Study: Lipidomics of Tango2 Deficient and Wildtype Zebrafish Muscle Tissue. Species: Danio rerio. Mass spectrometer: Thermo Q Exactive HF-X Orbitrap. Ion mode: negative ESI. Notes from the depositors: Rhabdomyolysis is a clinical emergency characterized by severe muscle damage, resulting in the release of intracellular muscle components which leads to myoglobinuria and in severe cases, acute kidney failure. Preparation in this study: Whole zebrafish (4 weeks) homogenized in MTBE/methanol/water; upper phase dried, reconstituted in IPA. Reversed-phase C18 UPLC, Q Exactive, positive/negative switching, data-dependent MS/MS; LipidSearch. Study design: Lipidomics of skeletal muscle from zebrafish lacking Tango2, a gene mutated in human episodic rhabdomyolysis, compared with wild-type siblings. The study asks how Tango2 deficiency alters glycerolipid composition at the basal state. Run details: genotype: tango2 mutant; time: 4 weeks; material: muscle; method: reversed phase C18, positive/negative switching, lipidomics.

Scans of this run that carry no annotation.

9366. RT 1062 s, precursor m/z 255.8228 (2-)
219.845 100

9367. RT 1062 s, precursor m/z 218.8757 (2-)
201.835 36
199.000 53
198.982 77
190.992 30
186.888 29
178.993 38
175.036 26
174.990 100
170.987 43
160.842 100
159.894 31
158.893 53
157.885 38
154.992 17
142.898 29
132.990 30
129.866 42
128.870 17
127.869 21
60.945 16
60.942 24
56.476 15

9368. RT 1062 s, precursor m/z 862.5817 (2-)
701.994 63
674.555 40
332.543 36
213.016 100
192.582 41
157.441 38
144.706 34
120.994 35
82.515 36
70.649 34
66.296 33
60.939 90

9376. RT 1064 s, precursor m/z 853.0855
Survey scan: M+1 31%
853.087 100
702.408 14
553.724 10
438.161 9
408.703 8
213.015 16
124.062 8
77.985 8
60.943 14
60.940 18

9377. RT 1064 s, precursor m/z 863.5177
485.522 49
373.431 49
213.014 83
75.950 48
60.943 100

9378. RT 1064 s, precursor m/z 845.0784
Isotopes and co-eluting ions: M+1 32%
845.076 86
395.140 30
218.101 84
218.076 100
199.099 38
64.047 31

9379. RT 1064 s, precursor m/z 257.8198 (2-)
221.842 100
219.845 46

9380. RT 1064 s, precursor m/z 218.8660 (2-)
201.835 35
199.000 62
198.982 57
190.994 23
187.890 16
186.888 29
178.992 46
175.038 23
174.990 95
170.988 38
161.857 14
160.842 100
159.894 38
158.894 57
157.885 44
143.899 20
142.897 31
132.990 20
129.867 27
127.869 19
108.462 12
60.593 14

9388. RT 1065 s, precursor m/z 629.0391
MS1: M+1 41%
629.040 100
609.032 2
590.696 1
416.024 1
391.240 1

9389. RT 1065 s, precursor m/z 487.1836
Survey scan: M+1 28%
487.183 73
350.986 8
259.107 100
218.895 36
74.085 7
73.040 78
64.888 7
62.910 5

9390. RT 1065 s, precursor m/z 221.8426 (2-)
221.843 100
219.083 2
204.885 1
203.875 1
203.832 3
202.887 1
189.889 1
186.873 1
177.035 1
176.905 1
176.837 2
162.893 1
162.839 16
161.895 3
160.885 1
154.992 1
145.898 1
121.029 1
118.899 1

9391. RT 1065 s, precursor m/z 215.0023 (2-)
219.063 8
195.005 4
194.987 20
182.859 56
166.992 12
157.863 28
128.995 6
126.881 10
125.872 100

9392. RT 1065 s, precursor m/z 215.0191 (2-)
219.058 8
194.987 16
182.860 52
170.870 5
166.992 9
159.042 4
157.862 28
128.995 4
126.880 8
125.872 100

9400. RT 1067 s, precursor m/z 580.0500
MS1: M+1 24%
580.050 100
560.045 2
559.036 2
491.047 1
471.027 1
367.035 9
271.043 1
249.810 1
219.099 1
219.073 2
80.897 1
79.995 1

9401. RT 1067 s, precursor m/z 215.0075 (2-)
218.982 9
218.957 6
195.005 4
194.988 21
182.859 70
166.992 14
159.042 6
157.863 29
128.995 6
126.880 8
125.872 100

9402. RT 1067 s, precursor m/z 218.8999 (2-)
202.886 13
201.882 12
201.835 30
198.999 38
198.982 42
190.993 18
186.888 23
184.877 15
178.993 34
175.038 30
174.989 79
170.987 41
160.842 100
159.893 28
158.893 57
157.885 27
143.898 15
142.897 31
129.867 29
128.870 14
127.870 22
60.589 13

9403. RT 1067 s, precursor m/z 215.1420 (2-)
219.070 10
195.007 4
194.988 12
182.859 43
166.992 8
159.043 5
157.863 29
128.995 5
126.880 7
125.872 100
122.894 4
60.589 5

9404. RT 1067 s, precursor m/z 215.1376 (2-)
219.069 6
194.988 15
182.859 48
166.993 6
157.863 36
128.996 4
126.880 8
125.872 100

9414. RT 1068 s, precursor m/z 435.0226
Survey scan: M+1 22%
435.023 100
415.020 3
395.006 1
367.017 1
354.982 1
347.012 2
327.006 3
307.003 1
301.708 1
215.931 1
215.898 3
215.865 1
215.808 1
204.764 1
175.089 1
152.995 2
60.945 1

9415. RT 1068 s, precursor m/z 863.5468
388.798 49
307.977 64
301.707 100
213.014 75
95.053 55

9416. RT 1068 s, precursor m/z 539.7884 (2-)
422.755 8
339.279 7
320.939 8
280.870 16
249.505 8
236.879 14
218.869 9
215.284 100
190.928 13
187.942 17
178.109 7
175.047 7
174.878 14
162.933 9
156.649 7
146.938 35
124.503 8
118.943 11
104.010 7
102.948 14
98.538 7
60.854 13

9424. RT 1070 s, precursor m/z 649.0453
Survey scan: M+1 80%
649.047 100
629.046 3
580.049 2
435.022 18
434.025 2
387.026 2
367.019 2
347.012 2
327.007 1
213.015 3
88.921 1
60.944 2
60.941 2

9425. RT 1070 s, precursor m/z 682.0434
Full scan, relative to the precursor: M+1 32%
682.043 55
650.054 11
453.034 100
301.705 9
254.862 4
239.011 6
213.015 41
143.011 21
60.943 7

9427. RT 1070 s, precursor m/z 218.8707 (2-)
217.004 28
216.978 87
201.834 41
199.000 36
198.982 59
190.992 28
186.888 27
184.877 21
178.992 25
175.038 29
174.989 84
170.987 32
160.842 100
159.893 28
158.893 61
157.885 30
154.992 19
143.898 24
142.897 41
132.990 26
129.866 25
128.870 27

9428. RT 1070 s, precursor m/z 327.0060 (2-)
327.005 100
307.002 24
286.994 11
278.986 4
266.987 2
250.153 2
240.993 2
216.990 8
216.963 6
199.851 3
193.180 2
175.436 2
86.499 2
60.676 2
60.673 3

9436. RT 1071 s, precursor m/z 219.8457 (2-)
219.845 100
202.887 2
201.834 1
187.888 1
184.876 1
161.857 1
160.892 1
160.842 8
159.894 3
158.886 1
143.898 1
129.866 2
60.944 1

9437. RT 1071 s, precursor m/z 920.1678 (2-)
920.165 100
702.685 82
564.585 68
380.250 63
370.423 63
341.040 75
329.876 57
139.221 50
104.128 54
91.518 61
74.675 56

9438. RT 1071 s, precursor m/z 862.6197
702.116 87
634.657 49
475.956 49
301.706 100
221.809 50
213.016 81
110.982 43
93.869 41
60.944 83

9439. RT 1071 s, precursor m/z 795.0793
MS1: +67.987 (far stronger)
795.079 81
525.190 17
293.843 17
218.011 100
213.013 19
201.796 18
98.903 17

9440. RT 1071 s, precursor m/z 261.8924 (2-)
261.893 51
246.870 41
243.811 6
242.919 19
228.903 21
225.836 4
225.800 7
224.908 9
223.839 34
220.854 6
219.845 100
218.006 9
217.979 5
210.892 10
202.887 10
184.876 6
160.842 48
153.868 6
99.925 8
